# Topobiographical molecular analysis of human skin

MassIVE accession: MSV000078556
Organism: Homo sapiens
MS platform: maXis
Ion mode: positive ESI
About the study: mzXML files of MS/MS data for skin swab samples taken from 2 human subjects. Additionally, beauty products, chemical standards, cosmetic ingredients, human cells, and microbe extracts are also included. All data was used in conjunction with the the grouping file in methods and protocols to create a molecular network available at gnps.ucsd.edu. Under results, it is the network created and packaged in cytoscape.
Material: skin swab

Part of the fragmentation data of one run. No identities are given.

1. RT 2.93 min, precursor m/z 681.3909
Abundant (above 50% of base peak) | 681.3882
Less abundant (10-50%) | 173.1285
Low abundance (below 10%) | 115.0811, 129.1013, 201.1248, 202.1245, 214.1241, 228.1381, 269.1881, 285.1572, 327.1589, 337.1056, 342.1674, 348.1746, 365.1384, 366.1412, 383.1372, 414.2373, 455.2437, 530.3081, 535.6278, 551.5640, 575.6248, 616.3755, 650.6609, 650.7471, 677.6772, 678.3844

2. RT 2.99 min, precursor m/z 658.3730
Abundant (above 50% of base peak) | 658.3669
Less abundant (10-50%) | 96.0831, 125.0722, 129.1019, 142.1215, 167.0862, 173.9738, 181.0513, 185.1620, 215.1359, 218.1793, 236.9961, 240.1468, 260.1640, 271.1258, 288.0549, 303.1280, 309.1075, 358.1763, 367.8431, 383.2109, 419.2549, 421.1377, 504.2907, 567.3166, 608.2332, 644.6647, 655.0140

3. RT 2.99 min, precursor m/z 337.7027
Abundant (above 50% of base peak) | 329.1887
Less abundant (10-50%) | 105.0346, 113.0934, 135.0467, 139.0569, 161.0662, 166.0932, 173.1304, 183.0336, 194.0865, 210.1119, 211.0611, 219.0965, 222.0107, 226.1296, 254.1384, 255.1029, 264.1007, 266.1476, 285.1637, 297.1931, 318.1951, 320.0988, 326.7078, 330.1975, 335.1787, 335.2165, 336.1891

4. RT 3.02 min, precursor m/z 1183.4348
Abundant (above 50% of base peak) | 603.2045
Less abundant (10-50%) | 441.1494, 604.2086
Low abundance (below 10%) | 205.0838, 217.0869, 265.1093, 383.1542, 420.1728, 426.1232, 440.1425, 598.2416, 599.2505, 605.2103, 606.2056, 890.2983, 890.8164

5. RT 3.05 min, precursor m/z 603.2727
Abundant (above 50% of base peak) | 415.1620
Less abundant (10-50%) | 209.0491, 227.0595, 245.0687, 263.0809, 416.1648
Low abundance (below 10%) | 120.8986, 163.0378, 167.0705, 171.0320, 189.0428, 210.0556, 235.0994, 246.0726, 264.0856, 281.0913, 291.0933, 385.1518, 409.2241, 414.0930, 417.1612, 417.1835, 418.1323, 419.1632, 433.1838, 434.1821, 453.1232, 494.3044

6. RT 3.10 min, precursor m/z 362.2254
Abundant (above 50% of base peak) | 133.0845, 163.0752, 177.1115, 199.1241, 362.2209
Less abundant (10-50%) | 89.0566, 102.0682, 105.0329, 127.0837, 132.0692, 142.0956, 155.1004, 164.0790, 221.1378, 243.1522, 265.1624, 318.1944, 325.1930, 340.2086, 343.1434, 360.2089
Low abundance (below 10%) | 111.0771, 223.1560, 298.1677, 303.1629, 318.7029, 359.8192, 360.1624

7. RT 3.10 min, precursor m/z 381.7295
Abundant (above 50% of base peak) | 373.2113
Less abundant (10-50%) | 133.0869, 210.1168, 232.1279, 254.1472, 362.2197, 362.7241, 370.7356, 371.2371, 373.7137, 374.2155, 381.7278
Low abundance (below 10%) | 153.0933, 166.0894, 177.1142, 188.1018, 217.1032, 221.1377, 241.1310, 263.1520, 287.1700, 351.7104, 363.1646, 371.7383, 374.2698, 374.7046, 379.2041, 379.2454

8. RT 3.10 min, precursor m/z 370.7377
Abundant (above 50% of base peak) | 362.2231
Less abundant (10-50%) | 133.0855, 177.1131, 188.1025, 199.1255, 210.1209, 211.1718, 217.1061, 221.1375, 232.1320, 243.1553, 265.1687, 362.7242, 370.7418
Low abundance (below 10%) | 103.0312, 107.0847, 135.1185, 146.0919, 185.1109, 222.1384, 229.1325, 239.1530, 254.1484, 333.1997, 340.2004, 340.7030, 363.2246, 369.1822

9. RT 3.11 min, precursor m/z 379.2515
Abundant (above 50% of base peak) | 370.7339, 373.2139
Less abundant (10-50%) | 133.0867, 177.1114, 232.1283, 362.2257, 362.7240, 363.2239, 371.2348, 373.7165, 379.2467
Low abundance (below 10%) | 135.1001, 155.1101, 188.0984, 189.0402, 200.1269, 201.0590, 233.1089, 243.1543, 245.0864, 251.0768, 252.1491, 288.1835, 298.1714, 307.1639, 340.2120, 374.2127, 376.6699

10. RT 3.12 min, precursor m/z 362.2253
Abundant (above 50% of base peak) | 163.0751
Less abundant (10-50%) | 105.0339, 124.0782, 133.0865, 143.1093, 155.0969, 173.0757, 177.1116, 187.1179, 191.1454, 199.1259, 200.1184, 219.1337, 221.1389, 243.1509, 258.0233, 303.0763, 326.2307, 332.6809, 337.1160, 343.1538, 347.7376, 359.7107, 362.2205
Low abundance (below 10%) | 146.0951, 225.1293, 226.1507, 249.1524

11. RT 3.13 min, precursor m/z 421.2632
Abundant (above 50% of base peak) | 412.7449, 415.2225
Less abundant (10-50%) | 133.0840, 252.1219, 296.1466, 349.1882, 375.2011, 404.2327, 404.7347, 405.2343, 413.2454, 415.0282, 415.7253, 416.2266, 419.2238
Low abundance (below 10%) | 230.1120, 279.0365, 289.6907, 305.1543, 314.1265, 318.1648, 340.1760, 347.1679, 362.6910, 393.2104, 401.2199, 418.9744, 419.7561

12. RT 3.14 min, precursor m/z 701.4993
Abundant (above 50% of base peak) | 701.4926
Less abundant (10-50%) | 95.0880
Low abundance (below 10%) | 105.0693, 118.0843, 177.0901, 181.0488, 208.1484, 211.0786, 238.9715, 247.1135, 265.1618, 269.1410, 278.1173, 279.0863, 296.0805, 314.0948, 340.2664, 344.0985, 365.1495, 368.0685, 478.7675, 518.7474, 523.6448, 570.8315, 571.1831, 579.1793, 654.1702, 683.9648

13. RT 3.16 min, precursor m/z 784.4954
Abundant (above 50% of base peak) | 784.4887
Less abundant (10-50%) | 177.1110, 767.4651, 768.4623
Low abundance (below 10%) | 95.0492, 105.0754, 107.0472, 123.0770, 133.0846, 147.0943, 228.0361, 237.1035, 247.0949, 281.2061, 307.1634, 311.2156, 441.2549, 442.2494, 477.7285, 561.2955, 594.5433, 626.5859, 637.0103, 644.5897, 679.5214, 698.8956, 714.0618, 753.7263

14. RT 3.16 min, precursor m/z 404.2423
Abundant (above 50% of base peak) | 395.2254
Less abundant (10-50%) | 133.0858, 392.7432, 393.2483, 395.7282, 404.2383
Low abundance (below 10%) | 114.0916, 144.0777, 177.1147, 188.1037, 210.1145, 221.1485, 232.1312, 240.1121, 241.1321, 243.1525, 254.1445, 255.0936, 276.1511, 298.1693, 298.6722, 322.2656, 351.2119, 367.8130, 384.2335, 384.7307, 385.2394, 396.2346

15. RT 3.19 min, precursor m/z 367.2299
Abundant (above 50% of base peak) | 365.1365
Less abundant (10-50%) | 184.1687, 185.1147, 185.1738, 243.0947, 365.1884
Low abundance (below 10%) | 94.0420, 105.0326, 105.0876, 106.0538, 109.1244, 131.9914, 138.0624, 145.0614, 175.1296, 177.0767, 181.0835, 183.1548, 184.1166, 189.0920, 210.1523, 233.1560, 265.1325, 282.0968, 291.0593, 298.0645, 325.0804, 342.7462

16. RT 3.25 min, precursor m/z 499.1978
Abundant (above 50% of base peak) | 151.0387, 499.1915
Less abundant (10-50%) | 125.0598, 152.0419, 153.0514, 154.0615, 169.0486, 185.0800, 198.1293, 261.1882, 295.0798, 313.0923, 314.0968, 337.1072, 339.1120, 340.2553, 424.1790, 467.2335
Low abundance (below 10%) | 95.0143, 130.0498, 170.0549, 189.1030, 202.1400, 233.0840, 456.4898, 468.2918, 496.1872, 497.3059

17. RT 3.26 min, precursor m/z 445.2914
Abundant (above 50% of base peak) | 436.7777, 439.2524
Less abundant (10-50%) | 133.0852, 254.1354, 428.2636, 437.2766, 437.7800, 439.7530, 445.2895
Low abundance (below 10%) | 120.0803, 142.0907, 166.0908, 177.1117, 210.1120, 221.1387, 232.1286, 233.0703, 265.1595, 270.1055, 298.1641, 317.7132, 375.7365, 384.2315, 417.2355, 427.1693, 428.7638, 429.2668, 440.2483

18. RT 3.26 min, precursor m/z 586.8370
Abundant (above 50% of base peak) | 586.8331
Less abundant (10-50%) | 133.0855, 240.1161, 349.1802, 477.2330, 553.6999, 567.3292, 568.3384, 575.8463, 576.3397, 576.8448, 578.3240, 578.8275, 579.3265, 584.3589, 584.8536
Low abundance (below 10%) | 275.1346, 279.1626, 393.2084, 419.7723, 437.2276, 487.2704, 523.1580, 532.3245, 547.2859, 564.3753, 580.2897, 583.3452

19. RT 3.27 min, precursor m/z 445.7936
Abundant (above 50% of base peak) | 436.7715, 437.2702, 439.2526, 439.7501
Less abundant (10-50%) | 119.0520, 131.0733, 133.0869, 177.1128, 218.0962, 232.1316, 233.0745, 254.1449, 262.1208, 276.1479, 277.1068, 287.1684, 293.1525, 350.1882, 393.2118, 394.1309, 397.2315, 403.2055, 428.2628, 429.1893, 432.2633, 434.7802, 437.7935, 445.7880

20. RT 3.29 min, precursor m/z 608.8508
Abundant (above 50% of base peak) | 608.8450
Less abundant (10-50%) | 111.0456, 133.0851, 169.0555, 217.0854, 261.1248, 267.1533, 287.1459, 305.1555, 337.0976, 393.2167, 437.2327, 589.3455, 597.8541, 598.3577, 598.8542, 600.3307, 600.8352, 601.3440, 606.3683, 606.8731
Low abundance (below 10%) | 239.1497, 243.1302, 365.1350, 438.2277, 496.9422, 503.2378, 602.6418

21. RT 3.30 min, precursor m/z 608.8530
Abundant (above 50% of base peak) | 600.3365, 608.8468
Less abundant (10-50%) | 133.0859, 375.2039, 393.2155, 437.2347, 597.8569, 598.3597, 598.8555, 600.8394, 601.3397, 606.3685, 606.8742
Low abundance (below 10%) | 111.0429, 151.0387, 177.1122, 279.1892, 337.1037, 349.1933, 350.1883, 365.1368, 509.7932, 532.6641, 570.1951, 589.2322, 589.3463, 591.2289, 606.1537

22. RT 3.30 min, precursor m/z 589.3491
Abundant (above 50% of base peak) | 589.3419
Less abundant (10-50%) | 205.0876, 251.1623, 257.1362, 283.1747, 327.2004, 337.0999, 365.1344, 435.2447, 460.2892, 525.6758, 553.2744, 586.0850, 586.2582, 586.3449
Low abundance (below 10%) | 89.0584, 116.0643, 221.1379, 231.1109, 238.0350, 259.0879, 287.1448, 338.6911, 420.8688, 470.2660, 514.2921, 564.7061, 577.7399

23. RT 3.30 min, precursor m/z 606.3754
Abundant (above 50% of base peak) | 597.8600, 598.3605, 600.3321
Less abundant (10-50%) | 177.1130, 189.0921, 200.0678, 261.1376, 288.1665, 349.1858, 365.1374, 393.2043, 411.2618, 437.2321, 439.2482, 446.9907, 471.2625, 481.2518, 503.2514, 508.6985, 525.2885, 570.8220, 578.6387, 589.3459, 590.3765, 598.8629, 600.8338, 601.3246, 604.2704

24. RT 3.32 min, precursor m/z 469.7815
Abundant (above 50% of base peak) | 458.7881, 461.2640, 467.2968, 469.7790
Less abundant (10-50%) | 133.0859, 177.1120, 276.1525, 450.2729, 459.2852, 459.7885, 461.7687, 462.2622, 462.7724, 467.8034
Low abundance (below 10%) | 174.0709, 232.1267, 254.1376, 261.1188, 295.6974, 357.2026, 439.2532, 450.7747, 451.2817, 460.2947, 463.7781, 465.4666, 467.2118, 468.2668

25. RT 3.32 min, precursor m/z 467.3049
Abundant (above 50% of base peak) | 458.7923, 461.2650, 467.3033
Less abundant (10-50%) | 110.0589, 139.0476, 156.0768, 218.1001, 227.0904, 249.1178, 251.1270, 254.1384, 264.1418, 276.1578, 303.1420, 305.1634, 328.1728, 383.7484, 417.2510, 444.8997, 450.2811, 456.7701, 458.6757, 459.2881, 459.7920, 460.2932, 461.7694, 464.2149, 465.7583

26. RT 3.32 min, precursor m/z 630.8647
Abundant (above 50% of base peak) | 630.8595
Less abundant (10-50%) | 349.1802, 393.2035, 437.2387, 619.8685, 620.3733, 622.3463, 622.8411, 628.3809, 628.8899
Low abundance (below 10%) | 133.0865, 155.0707, 195.1221, 261.1286, 269.0902, 291.1611, 305.1573, 477.2287, 481.2643, 566.2780, 569.9196, 578.3325, 609.3055, 611.3550, 620.8720, 623.3477, 623.8483, 628.9683

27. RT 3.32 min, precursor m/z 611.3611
Abundant (above 50% of base peak) | 608.8395, 609.3501
Less abundant (10-50%) | 89.0622, 113.0587, 127.0388, 133.0852, 134.0920, 175.0770, 177.1117, 199.0952, 217.1001, 243.1028, 295.1730, 311.1874, 313.1651, 319.1997, 328.2029, 367.2012, 406.1491, 423.1436, 437.2312, 451.0729, 452.6789, 558.3251, 600.8271, 601.3399, 609.3073, 609.8465

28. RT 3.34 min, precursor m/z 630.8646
Abundant (above 50% of base peak) | 630.8573
Less abundant (10-50%) | 393.2110, 619.8662, 620.3682, 622.3455, 628.3779, 628.8862
Low abundance (below 10%) | 133.0857, 155.0692, 175.0955, 216.0994, 261.1294, 305.1575, 306.1572, 349.1887, 365.1354, 371.2208, 437.2377, 447.2386, 464.2545, 481.2657, 591.6379, 606.4059, 621.3872, 622.8532, 623.3438, 623.8361, 627.7407

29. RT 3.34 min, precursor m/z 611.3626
Abundant (above 50% of base peak) | 611.3583
Less abundant (10-50%) | 608.3116, 608.8475
Low abundance (below 10%) | 124.0826, 129.1042, 133.0844, 151.0387, 153.0981, 156.0693, 167.0915, 171.1325, 177.1112, 201.1120, 259.1230, 267.1548, 283.1597, 324.8510, 331.1584, 338.7020, 365.1312, 382.2155, 383.7056, 449.2717, 509.1559, 538.3229, 602.8665, 609.3436, 609.4108

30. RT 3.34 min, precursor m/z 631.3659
Abundant (above 50% of base peak) | 133.0852, 622.3512, 628.3786
Less abundant (10-50%) | 102.0708, 111.0441, 207.1484, 217.1021, 243.1285, 305.1556, 331.1739, 349.1847, 404.7279, 437.2362, 478.3020, 481.2571, 496.5169, 541.1682, 608.3038, 611.3707, 611.8661, 619.8710, 620.3723, 620.8754, 622.8509, 623.3445, 623.8439, 628.8787, 629.3920
